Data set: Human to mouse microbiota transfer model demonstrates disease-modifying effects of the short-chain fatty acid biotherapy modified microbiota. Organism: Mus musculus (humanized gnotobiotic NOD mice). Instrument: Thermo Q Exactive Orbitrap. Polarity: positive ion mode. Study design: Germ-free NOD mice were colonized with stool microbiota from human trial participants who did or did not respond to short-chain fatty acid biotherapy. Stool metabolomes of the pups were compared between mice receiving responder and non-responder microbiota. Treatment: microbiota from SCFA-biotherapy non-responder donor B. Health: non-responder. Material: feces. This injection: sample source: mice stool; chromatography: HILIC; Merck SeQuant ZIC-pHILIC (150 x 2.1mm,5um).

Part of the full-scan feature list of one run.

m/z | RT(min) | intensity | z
423.198 | 21.68 | 5.1e6 | 1
181.134 | 21.68 | 2.7e6 | 1
409.182 | 21.68 | 1.6e6 | 1
162.076 | 21.69 | 4.0e6 | -
260.150 | 21.71 | 5.1e6 | 1
481.204 | 21.71 | 3.5e6 | 1
167.118 | 21.71 | 1.6e6 | -
254.150 | 21.73 | 2.5e6 | -
211.145 | 21.74 | 2.2e6 | -
144.102 | 21.74 | 1.3e6 | -
270.134 | 21.76 | 2.3e6 | -
434.166 | 21.76 | 1.3e6 | -
249.124 | 21.76 | 1.2e6 | -
354.182 | 21.79 | 3.1e6 | -
266.124 | 21.79 | 1.7e6 | -
152.092 | 21.81 | 3.6e6 | 1
432.150 | 21.81 | 1.6e6 | -
249.160 | 21.81 | 1.5e6 | -
214.108 | 21.87 | 3.5e6 | 1
117.102 | 21.87 | 2.5e6 | -
332.171 | 21.87 | 2.1e6 | -
216.135 | 21.87 | 1.3e6 | -
318.155 | 21.89 | 2.0e6 | -
453.135 | 21.90 | 2.2e6 | -
154.087 | 21.90 | 1.3e6 | -
319.201 | 21.93 | 1.3e6 | -
230.122 | 21.95 | 4.1e6 | -
313.139 | 21.95 | 1.3e6 | -
351.166 | 21.96 | 2.2e6 | -
319.213 | 21.96 | 2.0e6 | -
319.100 | 21.96 | 1.7e6 | -
345.147 | 22.00 | 4.2e6 | -
319.119 | 22.00 | 2.7e6 | -
319.189 | 22.00 | 2.5e6 | -
327.136 | 22.00 | 2.1e6 | -
206.139 | 22.00 | 1.6e6 | -
189.124 | 22.01 | 1.2e6 | -
302.160 | 22.03 | 1.4e6 | -
135.092 | 22.04 | 2.1e6 | -
159.113 | 22.04 | 1.3e6 | -
422.128 | 22.06 | 2.4e6 | -
189.135 | 22.06 | 2.2e6 | -
271.129 | 22.06 | 1.8e6 | -
319.213 | 22.06 | 1.4e6 | -
439.193 | 22.12 | 5.9e6 | 1
275.172 | 22.12 | 2.7e6 | 1
216.124 | 22.12 | 1.5e6 | -
247.129 | 22.15 | 4.9e6 | 1
146.166 | 22.17 | 4.3e6 | -
337.172 | 22.17 | 2.6e6 | -
129.102 | 22.19 | 3.1e6 | 1
358.201 | 22.19 | 3.0e6 | -
294.167 | 22.19 | 1.3e6 | -
226.087 | 22.20 | 1.3e6 | -
169.095 | 22.22 | 4.1e6 | 1
191.103 | 22.22 | 3.4e6 | -
155.127 | 22.23 | 2.6e6 | -
304.150 | 22.30 | 1.7e6 | -
292.151 | 22.42 | 3.9e6 | 1
201.124 | 22.42 | 2.7e6 | -
241.119 | 22.44 | 2.2e6 | 1
348.166 | 22.46 | 1.8e6 | -
97.991 | 22.81 | 3.7e6 | -
165.103 | 22.90 | 1.5e6 | -
235.108 | 23.02 | 1.8e6 | 1
97.991 | 23.11 | 4.0e6 | -
146.129 | 23.11 | 2.1e6 | -
175.144 | 23.31 | 2.0e6 | -
175.090 | 23.31 | 1.4e6 | -
175.140 | 23.40 | 1.8e6 | -
175.107 | 23.42 | 2.9e6 | -
176.116 | 23.45 | 3.9e6 | -
386.207 | 23.45 | 3.2e6 | 1
130.098 | 23.45 | 1.5e6 | -
197.101 | 23.45 | 1.4e6 | -
116.071 | 23.46 | 1.4e6 | -
219.109 | 23.48 | 3.6e6 | -
158.093 | 23.49 | 1.5e6 | 1
175.149 | 23.49 | 1.2e6 | -
175.094 | 23.53 | 1.9e6 | -
175.135 | 23.54 | 2.9e6 | -
175.099 | 23.54 | 1.5e6 | -
97.991 | 23.65 | 4.8e6 | -
232.130 | 23.67 | 2.4e6 | -
97.991 | 23.76 | 4.6e6 | 1
97.991 | 23.92 | 4.7e6 | -
255.070 | 23.94 | 1.9e6 | -
174.077 | 23.96 | 1.8e6 | -
115.087 | 23.97 | 3.9e6 | -
255.120 | 24.01 | 1.3e6 | -
255.126 | 24.07 | 1.4e6 | -
257.103 | 24.09 | 3.3e6 | -
255.076 | 24.09 | 1.5e6 | -
359.072 | 24.10 | 1.4e6 | -
310.161 | 24.31 | 2.0e6 | 1
202.119 | 24.62 | 2.3e6 | 1
161.092 | 25.34 | 1.5e6 | 1
244.141 | 25.63 | 1.4e6 | -
212.087 | 26.69 | 1.2e6 | -
214.130 | 26.97 | 1.2e6 | -
234.078 | 27.06 | 4.1e6 | -
317.173 | 27.08 | 3.2e6 | 1
277.180 | 27.09 | 1.6e6 | 1
165.055 | 27.11 | 3.2e6 | 1
183.066 | 27.11 | 2.5e6 | 1
161.097 | 27.11 | 2.3e6 | 1
196.955 | 27.11 | 1.7e6 | -
221.118 | 27.11 | 1.7e6 | 1
294.207 | 27.11 | 1.6e6 | 1
296.222 | 27.11 | 1.5e6 | 1
104.071 | 27.11 | 1.4e6 | 1
312.217 | 27.11 | 1.3e6 | -
203.107 | 27.11 | 1.2e6 | 1
102.091 | 27.14 | 1.9e6 | 1
171.113 | 27.16 | 2.8e6 | -
349.265 | 27.23 | 1.4e6 | -
194.118 | 27.39 | 2.1e6 | -
144.139 | 27.40 | 3.2e6 | -
340.294 | 27.42 | 1.4e6 | -
234.186 | 27.43 | 1.9e6 | -
256.155 | 27.43 | 1.3e6 | -
158.154 | 27.45 | 5.5e6 | 1
228.196 | 27.45 | 5.1e6 | -
400.245 | 27.45 | 4.3e6 | -
279.159 | 27.45 | 3.8e6 | -
278.213 | 27.45 | 3.7e6 | 1
383.218 | 27.45 | 3.2e6 | -
343.154 | 27.45 | 2.4e6 | 1
238.181 | 27.45 | 1.7e6 | -
217.108 | 27.45 | 1.7e6 | -
209.165 | 27.45 | 1.6e6 | -
192.139 | 27.45 | 1.6e6 | -
275.176 | 27.45 | 1.2e6 | -
497.338 | 27.46 | 4.3e6 | -
331.255 | 27.46 | 2.9e6 | -
253.192 | 27.46 | 1.5e6 | -
462.350 | 27.46 | 1.4e6 | -
207.160 | 27.46 | 1.4e6 | -
304.249 | 27.46 | 1.2e6 | -
149.024 | 27.48 | 5.2e6 | 1
223.097 | 27.48 | 3.5e6 | -
222.149 | 27.48 | 3.5e6 | -
177.055 | 27.48 | 3.3e6 | 1
172.134 | 27.48 | 2.6e6 | -
220.134 | 27.48 | 2.0e6 | -
114.092 | 27.48 | 1.7e6 | -
453.292 | 27.48 | 1.3e6 | -
238.145 | 27.48 | 1.3e6 | -
100.076 | 27.48 | 1.2e6 | -
227.678 | 27.49 | 2.4e6 | -
360.181 | 27.49 | 2.1e6 | -
172.170 | 27.49 | 2.1e6 | -
228.232 | 27.49 | 1.7e6 | -
340.328 | 27.49 | 1.4e6 | -
155.118 | 27.49 | 1.3e6 | -
498.343 | 27.51 | 1.4e6 | -
243.207 | 27.51 | 1.2e6 | -
229.182 | 27.52 | 1.3e6 | -
393.312 | 27.54 | 1.3e6 | -
341.764 | 27.55 | 6.1e6 | -
475.326 | 27.55 | 2.5e6 | -
698.544 | 27.55 | 1.2e6 | -
316.189 | 27.57 | 1.5e6 | 1
331.756 | 27.59 | 1.3e6 | -
343.308 | 27.60 | 1.3e6 | -
697.541 | 27.63 | 3.8e6 | -
225.197 | 27.63 | 2.9e6 | 1
340.330 | 27.63 | 1.8e6 | 2
340.226 | 27.65 | 1.9e6 | -
180.102 | 27.65 | 1.4e6 | -
340.204 | 27.66 | 1.6e6 | 2
276.728 | 28.25 | 6.0e6 | -
340.303 | 28.35 | 2.1e6 | 2
701.494 | 28.37 | 4.5e6 | 1
351.752 | 28.37 | 1.8e6 | -
112.087 | 28.43 | 1.7e6 | -
351.251 | 28.45 | 4.1e6 | -
340.294 | 28.45 | 1.5e6 | -
340.217 | 28.46 | 2.7e6 | 2
277.230 | 28.46 | 2.3e6 | -
340.316 | 28.48 | 1.4e6 | 2
340.192 | 28.59 | 1.4e6 | -
151.033 | 29.30 | 1.7e6 | 1
